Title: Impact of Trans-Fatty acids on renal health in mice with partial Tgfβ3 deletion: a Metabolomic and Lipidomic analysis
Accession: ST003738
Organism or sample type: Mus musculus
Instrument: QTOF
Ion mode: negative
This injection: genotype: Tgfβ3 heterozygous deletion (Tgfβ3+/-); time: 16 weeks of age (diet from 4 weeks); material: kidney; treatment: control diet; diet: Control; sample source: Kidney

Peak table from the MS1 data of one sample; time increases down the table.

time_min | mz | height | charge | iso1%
13.41 | 756.477 | 1.2e3 | - | -
13.43 | 820.549 | 2.5e3 | - | -
13.43 | 626.475 | 2.2e3 | 1 | 38
13.43 | 749.414 | 2.1e3 | 1 | 52
13.43 | 126.936 | 1.7e3 | - | -
13.43 | 669.403 | 1.5e3 | - | -
13.43 | 818.567 | 1.2e3 | - | -
13.45 | 927.518 | 1.9e3 | 1 | 60
13.45 | 953.499 | 1.6e3 | 1 | 72
13.45 | 755.464 | 1.4e3 | - | -
13.46 | 821.539 | 3.2e3 | - | -
13.46 | 679.432 | 3.1e3 | 1 | 44
13.48 | 861.539 | 5.0e3 | 1 | 31
13.48 | 1011.031 | 1.3e3 | 2 | 136
13.50 | 822.559 | 3.7e3 | - | -
13.50 | 791.589 | 2.5e3 | - | -
13.50 | 164.929 | 1.2e3 | - | -
13.51 | 784.547 | 3.8e3 | 1 | 46
13.51 | 912.517 | 2.0e3 | 1 | 55
13.51 | 962.132 | 1.2e3 | - | -
13.53 | 828.486 | 2.6e3 | 1 | 84
13.53 | 1112.730 | 2.0e3 | 1 | 71
13.53 | 763.583 | 1.2e3 | - | -
13.55 | 799.565 | 1.7e3 | - | -
13.55 | 705.529 | 1.7e3 | - | -
13.55 | 792.587 | 1.6e3 | - | -
13.55 | 760.547 | 1.3e3 | - | -
13.56 | 905.111 | 2.1e3 | - | -
13.56 | 832.527 | 1.9e3 | - | -
13.58 | 838.559 | 1.6e3 | 1 | 44
13.58 | 814.556 | 1.6e3 | - | -
13.58 | 108.989 | 1.2e3 | - | -
13.60 | 798.562 | 3.2e3 | - | -
13.60 | 1054.521 | 2.1e3 | 1 | 91
13.60 | 922.483 | 2.0e3 | - | -
13.60 | 1037.491 | 1.5e3 | 1 | 58
13.61 | 1064.477 | 2.6e3 | 1 | 60
13.61 | 1048.501 | 1.8e3 | 1 | 70
13.61 | 936.510 | 1.5e3 | 1 | 56
13.61 | 1132.463 | 1.4e3 | 1 | 55
13.63 | 902.532 | 4.0e3 | - | -
13.63 | 981.517 | 2.5e3 | 1 | 44
13.63 | 1013.523 | 2.2e3 | 1 | 60
13.65 | 840.531 | 5.0e3 | 1 | 51
13.65 | 990.030 | 2.5e3 | 2 | 105
13.65 | 774.540 | 1.9e3 | 1 | 51
13.65 | 1109.473 | 1.6e3 | - | -
13.65 | 924.485 | 1.3e3 | - | -
13.65 | 923.486 | 1.2e3 | - | -
13.65 | 927.424 | 1.1e3 | - | -
13.66 | 908.436 | 5.5e3 | 1 | 43
13.66 | 791.543 | 5.4e3 | 1 | 67
13.66 | 804.475 | 3.5e3 | 1 | 52
13.66 | 892.465 | 1.4e3 | - | -
13.66 | 976.423 | 1.4e3 | 1 | 58
13.66 | 893.459 | 1.3e3 | - | -
13.68 | 898.483 | 3.6e3 | 1 | 50
13.68 | 907.430 | 3.6e3 | - | -
13.68 | 903.533 | 1.9e3 | - | -
13.70 | 980.513 | 4.4e3 | - | -
13.70 | 1000.498 | 1.7e3 | - | -
13.70 | 964.541 | 1.6e3 | - | -
13.70 | 991.032 | 1.5e3 | - | -
13.71 | 932.513 | 2.1e3 | 1 | 58
13.71 | 744.497 | 1.5e3 | - | -
13.71 | 896.485 | 1.2e3 | - | -
13.73 | 773.531 | 3.4e3 | - | -
13.73 | 950.491 | 1.7e3 | - | -
13.75 | 736.549 | 3.2e3 | - | -
13.75 | 794.531 | 1.5e3 | - | -
13.76 | 979.507 | 3.3e3 | - | -
13.76 | 110.984 | 2.6e3 | - | -
13.76 | 910.509 | 1.5e3 | - | -
13.78 | 948.490 | 3.0e3 | - | -
13.78 | 832.557 | 1.7e3 | - | -
13.78 | 859.433 | 1.3e3 | - | -
13.81 | 743.541 | 3.5e3 | - | -
13.81 | 872.483 | 2.4e3 | - | -
13.81 | 737.552 | 1.5e3 | - | -
13.81 | 965.529 | 1.2e3 | - | -
13.83 | 720.496 | 1.9e3 | - | -
13.85 | 860.526 | 1.9e3 | - | -
13.85 | 901.481 | 1.4e3 | - | -
13.85 | 860.437 | 1.3e3 | 1 | 57
13.86 | 949.492 | 2.0e3 | - | -
13.86 | 836.480 | 1.5e3 | 1 | 61
13.86 | 925.444 | 1.3e3 | 1 | 76
13.86 | 846.486 | 1.2e3 | - | -
13.86 | 888.438 | 1.1e3 | 1 | 56
13.88 | 886.505 | 2.8e3 | 1 | 53
13.88 | 868.464 | 2.2e3 | - | -
13.88 | 854.555 | 2.1e3 | - | -
13.88 | 873.488 | 1.2e3 | - | -
13.88 | 848.486 | 1.2e3 | 1 | 56
13.90 | 165.041 | 4.9e3 | - | -
13.90 | 869.458 | 2.2e3 | 1 | 55
13.90 | 951.419 | 1.7e3 | - | -
13.90 | 879.531 | 1.2e3 | - | -
13.91 | 303.233 | 1.9e3 | - | -
13.91 | 817.534 | 1.4e3 | - | -
13.91 | 1003.036 | 1.2e3 | - | -
13.93 | 838.432 | 1.5e3 | - | -
13.93 | 1021.047 | 1.4e3 | 1 | 59
13.95 | 937.608 | 3.4e3 | 1 | 52
13.95 | 819.541 | 2.6e3 | - | -
13.95 | 952.424 | 2.2e3 | - | -
13.95 | 1023.044 | 1.6e3 | 2 | 101
13.96 | 255.233 | 1.3e3 | - | -
13.96 | 942.469 | 1.2e3 | 1 | 78
13.98 | 972.490 | 3.3e3 | - | -
13.98 | 1000.043 | 2.0e3 | 1 | 72
14.00 | 1000.530 | 2.6e3 | - | -
14.00 | 1007.531 | 1.3e3 | - | -
14.01 | 1021.547 | 1.5e3 | - | -
14.01 | 989.512 | 1.3e3 | - | -
14.01 | 1031.532 | 1.2e3 | 1 | 73
14.03 | 974.492 | 2.0e3 | 1 | 67
14.03 | 973.493 | 1.9e3 | - | -
14.03 | 1016.479 | 1.3e3 | - | -
14.03 | 911.525 | 1.2e3 | - | -
14.05 | 683.443 | 2.7e3 | 1 | 36
14.05 | 299.027 | 2.3e3 | 1 | 29
14.05 | 708.497 | 1.3e3 | - | -
14.06 | 1003.511 | 4.1e3 | 1 | 59
14.06 | 938.533 | 3.4e3 | 1 | 52
14.06 | 963.536 | 2.2e3 | - | -
14.06 | 1040.479 | 1.5e3 | - | -
14.06 | 265.972 | 1.1e3 | - | -
14.08 | 858.563 | 4.0e3 | - | -
14.08 | 458.001 | 2.4e3 | - | -
14.10 | 859.555 | 2.4e3 | - | -
14.10 | 878.528 | 2.3e3 | - | -
14.10 | 253.919 | 2.1e3 | - | -
14.10 | 916.446 | 1.4e3 | 1 | 51
14.10 | 733.547 | 1.4e3 | - | -
14.10 | 125.873 | 1.3e3 | - | -
14.10 | 915.450 | 1.1e3 | - | -
14.11 | 962.533 | 4.1e3 | - | -
14.11 | 910.616 | 2.4e3 | 1 | 56
14.11 | 385.981 | 1.5e3 | - | -
14.11 | 1006.520 | 1.3e3 | - | -
14.11 | 355.028 | 1.3e3 | - | -
14.11 | 1030.520 | 1.3e3 | - | -
14.11 | 890.550 | 1.2e3 | 1 | 55
14.11 | 1017.483 | 1.2e3 | 1 | 76
14.13 | 838.501 | 2.8e3 | 1 | 62
14.13 | 105.014 | 2.5e3 | - | -
14.13 | 532.020 | 1.9e3 | - | -
14.15 | 608.526 | 3.0e3 | 1 | 42
14.15 | 886.534 | 2.2e3 | - | -
14.15 | 818.532 | 2.0e3 | - | -
14.15 | 786.562 | 1.2e3 | - | -
14.16 | 810.561 | 4.9e3 | 1 | 51
14.16 | 606.038 | 1.6e3 | 1 | 56
14.18 | 1013.048 | 3.3e3 | 2 | 121
14.18 | 1036.046 | 2.3e3 | 2 | 95
14.20 | 798.562 | 2.6e3 | 1 | 69
14.20 | 944.560 | 1.9e3 | 1 | 54
14.20 | 1014.548 | 1.5e3 | - | -
14.20 | 715.573 | 1.3e3 | - | -
14.23 | 672.497 | 3.4e3 | 1 | 37
14.23 | 933.447 | 2.6e3 | - | -
14.23 | 922.499 | 1.3e3 | - | -
14.25 | 934.452 | 4.2e3 | 1 | 43
14.25 | 1023.500 | 1.2e3 | - | -
14.25 | 918.474 | 1.2e3 | 1 | 92
14.26 | 956.514 | 3.5e3 | - | -
14.26 | 734.498 | 2.7e3 | 1 | 47
14.26 | 893.550 | 2.4e3 | - | -
14.26 | 828.095 | 1.9e3 | - | -
14.28 | 941.521 | 1.5e3 | - | -
14.30 | 992.479 | 2.3e3 | 1 | 73
14.31 | 957.516 | 1.6e3 | - | -
14.31 | 1037.476 | 1.4e3 | - | -
14.33 | 809.516 | 5.5e3 | - | -
14.33 | 876.499 | 1.7e3 | - | -
14.35 | 980.936 | 2.3e3 | 1 | 34
14.35 | 892.539 | 1.4e3 | - | -
14.36 | 763.567 | 3.8e3 | - | -
14.36 | 830.527 | 3.7e3 | - | -
14.36 | 795.543 | 2.6e3 | - | -
14.36 | 927.497 | 2.4e3 | - | -
14.38 | 898.504 | 1.9e3 | - | -
14.38 | 864.506 | 1.5e3 | - | -
14.38 | 966.493 | 1.3e3 | 1 | 60
14.40 | 835.633 | 1.4e3 | - | -
14.40 | 860.500 | 1.3e3 | - | -
14.40 | 965.492 | 1.3e3 | - | -
14.40 | 303.233 | 1.2e3 | - | -
14.41 | 909.446 | 5.4e3 | - | -
14.41 | 911.455 | 3.6e3 | - | -
14.41 | 926.494 | 3.3e3 | - | -
14.41 | 788.623 | 3.2e3 | - | -
14.41 | 969.491 | 1.4e3 | - | -
14.43 | 921.563 | 2.5e3 | - | -
14.43 | 725.442 | 2.4e3 | 1 | 50
14.43 | 894.480 | 2.0e3 | 1 | 90
14.43 | 699.444 | 2.0e3 | - | -
14.43 | 850.492 | 1.7e3 | 1 | 60
14.43 | 928.492 | 1.6e3 | - | -
